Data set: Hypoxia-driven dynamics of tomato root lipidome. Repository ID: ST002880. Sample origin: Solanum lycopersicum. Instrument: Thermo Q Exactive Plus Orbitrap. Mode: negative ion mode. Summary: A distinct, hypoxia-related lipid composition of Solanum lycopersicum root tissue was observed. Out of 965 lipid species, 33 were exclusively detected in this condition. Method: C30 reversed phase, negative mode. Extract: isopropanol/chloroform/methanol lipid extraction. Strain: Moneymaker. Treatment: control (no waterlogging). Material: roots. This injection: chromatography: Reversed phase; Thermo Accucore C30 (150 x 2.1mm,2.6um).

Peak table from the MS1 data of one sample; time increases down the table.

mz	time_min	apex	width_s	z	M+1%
101.9400	5.39	2.3e5	6	-	-
113.9249	5.40	4.6e5	8	-	-
148.9379	5.40	7.7e4	74	-	-
121.0281	5.41	9.4e4	50	-	-
113.0226	5.43	8.1e4	2	-	-
115.9157	5.43	6.5e4	21	-	-
101.9400	5.46	2.4e5	8	-	-
144.9282	5.46	7.7e4	21	-	-
144.9779	5.47	7.1e4	6	1	14
115.9594	5.47	6.6e4	2	1	16
117.9350	5.49	4.6e5	8	-	-
117.9177	5.49	2.7e5	8	-	-
100.9245	5.50	3.6e5	4	-	-
144.8661	5.52	6.9e4	5	-	-
144.9787	5.54	7.0e4	11	1	13
134.8936	5.56	2.6e5	2	-	-
144.9167	5.56	7.8e4	21	-	-
115.9151	5.56	7.0e4	10	-	-
115.9601	5.58	6.5e4	10	1	14
117.9350	5.59	4.9e5	2	-	-
113.9249	5.59	4.8e5	6	-	-
117.9177	5.59	2.9e5	5	-	-
100.9245	5.60	4.1e5	10	-	-
113.9249	5.64	4.7e5	6	-	-
117.9177	5.64	2.8e5	5	-	-
115.9595	5.66	6.7e4	10	-	-
117.9350	5.68	4.8e5	7	-	-
213.9181	5.68	1.4e5	53	-	-
304.8985	5.68	1.3e5	56	-	-
144.9282	5.68	8.3e4	12	-	-
193.9306	5.68	6.6e4	6	-	-
113.0230	5.68	8.5e4	11	-	-
142.9281	5.72	5.6e5	2	-	-
100.9245	5.72	3.9e5	4	-	-
144.8667	5.72	7.0e4	5	-	-
115.8795	5.72	6.6e4	5	-	-
101.9400	5.72	2.5e5	6	-	-
144.9165	5.72	7.6e4	10	-	-
115.9158	5.72	7.1e4	8	-	-
179.8914	5.73	1.4e5	52	-	-
163.8964	5.73	1.1e5	41	-	-
113.0229	5.74	7.4e4	2	-	-
119.9307	5.74	6.6e4	52	-	-
241.9134	5.75	8.2e4	53	-	-
144.9169	5.76	7.8e4	11	-	-
115.9150	5.76	6.7e4	12	-	-
144.8652	5.77	6.9e4	4	-	-
115.8787	5.77	6.5e4	4	-	-
144.9166	5.78	7.6e4	8	-	-
113.0230	5.79	8.0e4	5	-	-
117.9350	5.79	4.8e5	6	-	-
115.9158	5.80	6.8e4	5	-	-
100.9245	5.82	3.8e5	4	-	-
117.9177	5.84	2.7e5	6	-	-
193.9305	5.84	6.4e4	4	-	-
134.8936	5.85	2.4e5	3	-	-
112.9799	5.86	7.4e4	4	-	-
144.9282	5.86	7.0e4	17	-	-
144.9164	5.86	6.6e4	12	-	-
117.9350	5.87	4.8e5	8	-	-
100.9245	5.87	3.2e5	7	-	-
113.9875	5.88	3.2e5	9	-	-
112.9453	5.88	1.2e5	7	-	-
131.0338	5.88	7.4e4	95	-	-
115.8792	5.88	6.2e4	11	-	-
117.9177	5.89	2.5e5	2	-	-
121.0281	5.89	1.1e5	11	-	-
112.9800	5.89	1.0e5	2	-	-
248.9603	5.91	6.2e4	5	-	-
112.9884	5.93	1.1e5	7	-	-
112.9801	5.94	1.1e5	7	-	-
193.9305	5.94	8.1e4	2	-	-
115.9154	5.94	6.7e4	9	-	-
117.9177	5.95	2.6e5	4	-	-
112.9880	5.95	7.6e4	18	-	-
113.0233	5.97	1.3e5	7	-	-
117.9177	6.01	2.7e5	12	-	-
112.9806	6.01	1.2e5	7	-	-
144.9164	6.01	7.2e4	12	-	-
144.9175	6.01	6.8e4	5	-	-
115.9158	6.01	6.6e4	5	-	-
100.9245	6.01	3.5e5	5	-	-
501.3141	6.02	6.3e4	13	-	-
113.9249	6.03	4.6e5	14	-	-
113.0229	6.03	1.1e5	6	-	-
115.9152	6.03	6.9e4	9	-	-
115.9599	6.03	6.4e4	11	-	-
117.9350	6.04	4.6e5	10	-	-
468.1433	6.04	9.2e4	20	1	35
100.9245	6.07	3.0e5	9	-	-
113.9875	6.10	3.9e5	1	-	-
142.9278	6.11	4.7e5	6	-	-
384.1612	6.11	1.7e5	21	-	-
356.1591	6.11	6.5e4	3	-	-
398.1614	6.12	1.2e5	13	1	22
514.1331	6.12	1.2e5	20	-	-
113.9876	6.13	4.0e5	21	-	-
156.9800	6.14	4.1e5	23	1	5
112.9799	6.14	1.0e5	7	-	-
121.0281	6.14	9.6e4	27	-	-
301.2385	6.14	6.6e4	11	1	19
160.9728	6.15	2.1e5	25	-	-
248.9603	6.16	1.1e5	6	-	-
255.2329	6.16	7.7e4	8	-	-
226.9781	6.17	5.2e5	23	1	4
159.9778	6.17	2.6e5	23	-	-
160.9782	6.17	8.1e4	23	-	-
158.9897	6.18	8.9e4	20	-	-
142.9278	6.19	3.9e5	2	-	-
117.9350	6.20	4.5e5	3	-	-
113.9249	6.20	4.0e5	2	-	-
113.9249	6.23	4.5e5	3	-	-
144.9778	6.23	6.8e4	5	-	-
144.9162	6.23	6.6e4	8	-	-
115.9149	6.23	6.4e4	1	-	-
117.9177	6.24	2.6e5	9	-	-
131.9144	6.26	3.7e5	24	-	-
144.9795	6.27	6.3e4	4	-	-
144.9163	6.28	7.5e4	21	-	-
193.9305	6.29	6.3e4	10	-	-
112.9808	6.31	6.9e4	4	-	-
112.9461	6.31	6.8e4	7	-	-
144.8668	6.31	6.3e4	7	-	-
142.9278	6.32	5.2e5	11	-	-
112.9802	6.34	8.8e4	15	-	-
144.9174	6.35	8.0e4	10	-	-
115.9155	6.35	7.1e4	25	-	-
100.9245	6.36	3.5e5	15	-	-
113.0228	6.37	9.8e4	6	-	-
115.9152	6.37	7.0e4	20	-	-
115.9594	6.37	6.5e4	8	1	15
144.9782	6.37	6.5e4	8	-	-
117.9177	6.37	2.9e5	8	-	-
410.1768	6.40	9.2e4	12	-	-
381.1740	6.41	2.4e5	10	1	25
113.0233	6.41	1.1e5	4	-	-
112.9884	6.43	8.8e4	25	-	-
117.9350	6.43	5.6e5	15	-	-
494.1591	6.43	8.7e4	12	1	24
540.1490	6.43	7.5e4	10	1	49
424.1773	6.43	6.6e4	8	-	-
115.9605	6.43	6.5e4	2	-	-
144.9798	6.43	6.4e4	2	-	-
134.9206	6.44	9.0e4	13	-	-
112.9450	6.45	9.0e4	14	-	-
115.8786	6.47	6.3e4	16	-	-
148.9177	6.50	1.3e5	203	-	-
142.9278	6.51	5.5e5	10	-	-
100.9245	6.51	3.5e5	8	-	-
101.9400	6.51	2.2e5	11	-	-
144.9282	6.51	7.3e4	24	-	-
131.9144	6.54	3.2e5	3	-	-
113.0226	6.56	7.3e4	3	-	-
131.9144	6.57	3.4e5	2	-	-
113.9249	6.58	4.9e5	16	-	-
257.9085	6.58	3.7e5	112	-	-
241.9135	6.58	6.6e4	31	-	-
117.9350	6.59	5.0e5	9	-	-
304.8985	6.59	1.2e5	116	-	-
179.8915	6.59	1.1e5	45	-	-
213.9181	6.59	1.1e5	24	1	10
144.9167	6.59	8.0e4	16	-	-
144.8655	6.59	6.9e4	14	-	-
115.8793	6.59	6.6e4	5	-	-
112.9800	6.59	6.5e4	6	-	-
119.9307	6.59	6.2e4	25	-	-
499.3643	6.60	8.1e4	27	1	46
115.9153	6.60	6.9e4	6	-	-
173.9253	6.62	4.7e5	113	-	-
508.3408	6.62	2.4e5	9	1	28
100.9245	6.66	3.5e5	2	-	-
113.0228	6.67	8.4e4	3	-	-
144.9779	6.67	6.9e4	9	-	-
144.9165	6.68	7.9e4	25	-	-
117.9177	6.69	3.0e5	15	-	-
117.9350	6.69	5.3e5	6	-	-
113.9249	6.69	5.2e5	7	-	-
144.9175	6.69	7.7e4	4	-	-
115.8785	6.69	7.4e4	5	-	-
142.9278	6.71	5.5e5	9	-	-
133.9223	6.71	4.2e5	37	-	-
131.9144	6.71	3.5e5	9	-	-
114.9327	6.71	3.0e5	95	-	-
134.9206	6.71	1.0e5	20	-	-
117.9238	6.71	9.4e4	38	-	-
112.9880	6.71	8.0e4	10	-	-
144.9282	6.71	7.6e4	11	-	-
130.9277	6.72	1.7e5	16	-	-
112.9808	6.72	8.6e4	3	-	-
144.9790	6.72	7.0e4	8	-	-
118.9314	6.76	7.0e4	48	-	-
115.9151	6.77	6.9e4	15	-	-
100.9245	6.79	3.5e5	2	-	-
112.9457	6.80	7.8e4	4	-	-
101.9400	6.80	2.2e5	15	-	-
144.9173	6.80	7.6e4	4	-	-
117.9177	6.81	3.0e5	8	-	-
131.9144	6.82	3.7e5	5	-	-
115.9601	6.82	7.4e4	6	-	-
112.9802	6.84	7.4e4	16	-	-
112.9460	6.84	7.1e4	4	-	-
113.0230	6.86	9.6e4	5	-	-
101.9400	6.87	2.4e5	4	-	-
100.9245	6.88	4.2e5	10	-	-
112.9882	6.90	9.7e4	14	-	-
112.9451	6.90	9.2e4	7	-	-
144.9283	6.90	9.1e4	12	-	-
163.9208	6.90	8.3e4	99	-	-
115.8793	6.90	7.9e4	10	-	-
144.8657	6.90	7.8e4	8	-	-
415.1741	6.91	6.9e4	19	-	-
115.8784	6.91	6.5e4	6	-	-
112.9800	6.92	9.0e4	8	-	-
144.9167	6.92	8.4e4	11	-	-
465.3044	6.94	1.0e5	7	1	32
414.1717	6.95	2.6e5	18	-	-
101.9227	6.95	1.1e5	107	-	-
134.9206	6.95	9.9e4	24	-	-
158.9898	6.95	7.4e4	15	-	-
369.1739	6.95	7.0e4	19	-	-
117.9177	6.96	3.3e5	7	-	-
226.9781	6.96	3.2e5	21	1	6
130.9277	6.96	1.9e5	31	-	-
115.9598	6.97	7.3e4	8	1	11
144.9795	6.97	6.5e4	4	-	-
100.9245	6.98	3.9e5	5	-	-
131.9144	6.99	3.7e5	16	-	-
112.9450	6.99	9.6e4	2	-	-
115.9158	6.99	7.6e4	16	-	-
144.9165	7.00	8.8e4	11	-	-
115.9153	7.00	8.6e4	17	-	-
112.9882	7.02	7.7e4	9	-	-
117.9177	7.03	3.0e5	2	-	-
148.9379	7.04	6.5e4	54	-	-
112.9456	7.05	7.2e4	5	-	-
113.9249	7.06	5.0e5	7	-	-
100.9245	7.06	3.7e5	9	-	-
101.9400	7.06	2.5e5	11	-	-
113.0227	7.08	9.5e4	8	-	-
163.8963	7.10	1.1e5	65	-	-
113.0238	7.10	6.9e4	5	-	-
112.9459	7.11	7.2e4	4	-	-
112.9883	7.12	6.8e4	12	-	-
561.3796	7.16	8.6e4	9	1	49
112.9800	7.16	6.8e4	7	-	-
117.9177	7.21	2.9e5	12	-	-
144.9797	7.21	6.5e4	4	-	-
115.9605	7.21	6.4e4	4	-	-
131.9144	7.26	3.4e5	9	-	-
112.9452	7.26	7.0e4	14	-	-
144.9167	7.30	8.8e4	18	-	-
112.9801	7.30	6.8e4	11	-	-
144.9776	7.30	6.4e4	7	-	-
117.9177	7.31	3.0e5	7	-	-
144.9281	7.31	8.0e4	29	-	-
112.9882	7.31	7.1e4	13	-	-
130.9277	7.31	1.9e5	4	-	-
117.9237	7.31	1.1e5	15	-	-
131.9144	7.33	3.6e5	3	-	-
115.8791	7.33	7.3e4	17	-	-
114.9327	7.34	3.2e5	8	-	-
101.9400	7.34	2.5e5	13	-	-
134.9206	7.35	1.0e5	11	-	-
115.9152	7.36	7.5e4	13	-	-
117.9177	7.38	3.1e5	4	-	-
145.0495	7.38	1.5e5	134	-	-
100.9245	7.39	3.9e5	10	-	-
144.9169	7.41	8.1e4	12	-	-
115.9154	7.41	7.7e4	8	-	-
112.9885	7.41	7.3e4	7	-	-
112.9802	7.42	6.9e4	8	-	-
101.9227	7.42	1.2e5	25	-	-
144.9282	7.43	8.6e4	7	-	-
113.9249	7.44	5.4e5	2	-	-
113.0230	7.44	1.0e5	9	-	-
119.9230	7.44	9.9e4	71	-	-
115.9158	7.44	6.6e4	3	-	-
115.9604	7.46	7.3e4	4	-	-
144.9795	7.46	7.0e4	4	-	-
144.9281	7.48	9.8e4	7	-	-
112.9882	7.48	7.8e4	16	-	-
101.9323	7.49	3.6e5	189	-	-
199.8504	7.49	3.3e5	123	-	-
101.9400	7.49	2.5e5	17	-	-
200.8582	7.49	2.3e5	126	-	-
130.9277	7.49	2.2e5	12	-	-
117.9238	7.49	1.3e5	36	-	-
144.9164	7.49	9.0e4	7	-	-
133.9223	7.51	4.8e5	25	-	-
114.9327	7.51	3.5e5	90	-	-
118.9257	7.51	1.6e5	4	-	-
112.9801	7.51	7.5e4	5	-	-
131.9144	7.52	4.2e5	27	-	-
117.9177	7.52	3.9e5	13	-	-
160.9344	7.52	8.8e4	127	-	-
100.9245	7.53	4.5e5	9	-	-
146.9207	7.53	3.3e5	124	-	-
146.9265	7.53	1.7e5	128	-	-
112.9804	7.53	7.0e4	8	-	-
113.0227	7.54	1.0e5	4	-	-
128.9273	7.54	6.9e4	21	-	-
605.4062	7.54	1.8e5	19	1	43
133.9223	7.55	5.0e5	3	1	12
145.9255	7.56	1.8e5	126	-	-
134.9206	7.56	1.2e5	38	-	-
102.9305	7.56	8.7e4	42	-	-
162.8924	7.56	6.5e4	117	-	-
144.8658	7.57	8.5e4	11	-	-
115.8799	7.57	8.2e4	7	-	-
101.9227	7.58	1.2e5	57	-	-
130.9277	7.59	2.2e5	11	-	-
133.9223	7.60	4.5e5	5	-	-
117.9177	7.63	3.1e5	4	-	-
581.3655	7.65	8.5e4	9	-	-
118.9257	7.66	1.3e5	4	-	-
213.9181	7.66	1.2e5	75	-	-
580.3621	7.67	2.7e5	9	-	-
256.9062	7.67	7.0e4	63	-	-
113.0228	7.68	1.1e5	7	-	-
112.9803	7.68	8.1e4	7	-	-
100.9245	7.69	3.9e5	10	-	-
213.9102	7.69	1.2e5	111	-	-
522.3565	7.71	2.3e5	8	1	29
258.9008	7.71	5.3e5	137	-	-
112.9881	7.71	7.7e4	14	-	-
112.9800	7.72	6.6e4	2	-	-
113.0237	7.76	7.8e4	3	-	-
142.9278	7.78	5.7e5	7	-	-
113.9249	7.78	5.1e5	3	-	-
133.9223	7.78	4.0e5	33	-	-
117.9177	7.78	2.8e5	2	-	-
130.9277	7.78	1.9e5	56	-	-
259.9007	7.78	1.2e5	129	-	-
144.9282	7.78	8.2e4	16	-	-
112.9882	7.78	8.0e4	15	-	-
146.9223	7.78	1.1e5	6	-	-
113.0226	7.78	1.0e5	3	-	-
112.9801	7.80	7.0e4	9	-	-
115.9154	7.80	7.1e4	7	-	-
115.8782	7.81	6.4e4	5	-	-
117.9177	7.87	3.0e5	8	-	-
115.9154	7.87	8.0e4	10	-	-
112.9809	7.87	7.5e4	6	-	-
142.9278	7.89	5.6e5	6	-	-
146.9223	7.89	1.4e5	4	1	14
115.9153	7.89	8.4e4	8	-	-
144.9164	7.89	8.4e4	11	-	-
112.9802	7.89	8.2e4	8	-	-
113.9249	7.90	5.0e5	6	-	-
131.9144	7.91	3.3e5	14	-	-
113.0232	7.91	9.9e4	5	-	-
417.8758	7.92	7.1e4	67	-	-
327.2905	7.93	6.4e4	7	-	-
115.9603	7.95	6.5e4	6	-	-
144.9168	7.99	8.6e4	14	-	-
113.9249	8.00	4.4e5	3	-	-
142.9280	8.00	5.0e5	4	-	-
112.9461	8.00	7.7e4	2	-	-
144.8666	8.00	6.5e4	7	-	-
669.4588	8.01	8.9e4	7	1	59
158.9898	8.02	7.0e4	27	-	-
131.9144	8.05	3.2e5	2	-	-
117.9177	8.05	3.1e5	8	-	-
101.9400	8.05	2.2e5	42	-	-
112.9803	8.05	9.6e4	7	-	-
115.8785	8.05	6.8e4	12	-	-
144.8650	8.05	6.7e4	7	-	-
142.9278	8.06	5.6e5	7	-	-
100.9245	8.06	3.7e5	16	-	-
134.8934	8.06	3.3e5	67	-	-
115.9153	8.06	7.6e4	6	-	-
131.9144	8.07	3.2e5	6	-	-
144.9166	8.07	7.9e4	12	-	-
113.0228	8.10	1.5e5	5	-	-
113.9875	8.11	3.9e5	50	-	-
112.9448	8.13	1.3e5	5	-	-
112.9801	8.13	1.2e5	7	-	-
156.9800	8.14	3.7e5	22	1	5
100.9245	8.14	3.2e5	5	-	-
383.1896	8.14	2.2e5	14	1	22
115.9152	8.14	7.4e4	10	-	-
542.1647	8.14	6.2e4	13	1	38
112.9463	8.14	1.0e5	5	-	-
113.0241	8.15	8.0e4	3	-	-
144.9281	8.17	7.8e4	4	-	-
142.9278	8.19	4.6e5	2	-	-
131.9144	8.19	3.1e5	6	-	-
117.9177	8.21	3.0e5	11	-	-
144.9283	8.21	6.9e4	15	-	-
115.8789	8.21	6.6e4	9	-	-
112.9455	8.23	1.3e5	5	-	-
112.9809	8.23	1.2e5	6	-	-
100.9245	8.23	3.1e5	7	-	-
593.4062	8.23	1.1e5	7	1	38
248.9604	8.24	8.1e4	9	-	-
113.0240	8.26	9.7e4	7	-	-
113.9875	8.27	4.4e5	7	-	-
112.9802	8.27	1.5e5	9	-	-
160.9782	8.27	1.0e5	75	-	-
115.9151	8.27	6.9e4	14	-	-
